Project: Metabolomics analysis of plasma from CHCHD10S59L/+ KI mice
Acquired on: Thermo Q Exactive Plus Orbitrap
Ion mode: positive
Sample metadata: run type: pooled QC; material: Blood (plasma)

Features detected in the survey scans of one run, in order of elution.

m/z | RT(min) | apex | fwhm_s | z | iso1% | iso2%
124.087 | 0.37 | 5.0e5 | 2 | - | - | -
130.159 | 0.37 | 4.7e5 | 6 | - | - | -
130.159 | 0.40 | 4.2e5 | 2 | - | - | -
130.159 | 0.43 | 4.5e5 | 22 | - | - | -
124.087 | 0.50 | 5.9e5 | 25 | - | - | -
139.123 | 0.55 | 1.1e6 | 18 | - | - | -
111.092 | 0.57 | 6.4e5 | 20 | 1 | 8 | -
120.102 | 0.73 | 4.0e5 | 17 | - | - | -
504.835 | 0.73 | 4.6e5 | 56 | - | - | -
139.988 | 0.75 | 5.0e5 | 2 | - | - | -
112.076 | 0.75 | 6.0e5 | 19 | - | - | -
527.851 | 0.79 | 5.4e5 | 55 | - | - | -
508.829 | 0.80 | 4.0e5 | 61 | - | - | -
112.076 | 0.84 | 5.8e5 | 11 | - | - | -
139.988 | 0.87 | 5.5e5 | 13 | - | - | -
124.087 | 0.87 | 5.1e5 | 17 | - | - | -
130.159 | 0.89 | 4.6e5 | 16 | - | - | -
61.041 | 0.92 | 5.7e5 | 14 | - | - | -
123.100 | 0.95 | 4.2e5 | 23 | - | - | -
738.155 | 0.97 | 2.9e6 | 4 | 1 | 49 | 16
61.041 | 0.99 | 5.4e5 | 4 | - | - | -
112.076 | 1.00 | 5.1e5 | 4 | - | - | -
139.988 | 1.00 | 4.9e5 | 14 | - | - | -
737.145 | 1.02 | 4.0e5 | 3 | - | - | -
271.061 | 1.03 | 6.5e5 | 4 | 1 | 15 | -
61.041 | 1.03 | 5.4e5 | 11 | - | - | -
255.066 | 1.03 | 2.6e6 | 3 | 1 | 16 | 1
285.077 | 1.03 | 1.1e6 | 3 | 1 | 18 | -
243.102 | 1.06 | 5.1e5 | 3 | 1 | 16 | -
133.053 | 1.06 | 5.0e5 | 2 | - | - | -
335.023 | 1.07 | 6.7e5 | 4 | 1 | 17 | -
577.521 | 1.10 | 6.5e5 | 4 | - | - | -
792.673 | 1.10 | 5.4e5 | 4 | 1 | 46 | -
603.536 | 1.10 | 4.0e5 | 3 | - | - | -
790.658 | 1.11 | 6.2e5 | 3 | 1 | 70 | -
792.637 | 1.11 | 5.4e5 | 2 | 1 | 38 | -
364.343 | 1.11 | 4.4e5 | 3 | - | - | -
778.658 | 1.11 | 4.3e5 | 3 | - | - | -
679.568 | 1.11 | 1.7e6 | 4 | 1 | 48 | 14
766.658 | 1.11 | 8.4e5 | 3 | 1 | 49 | -
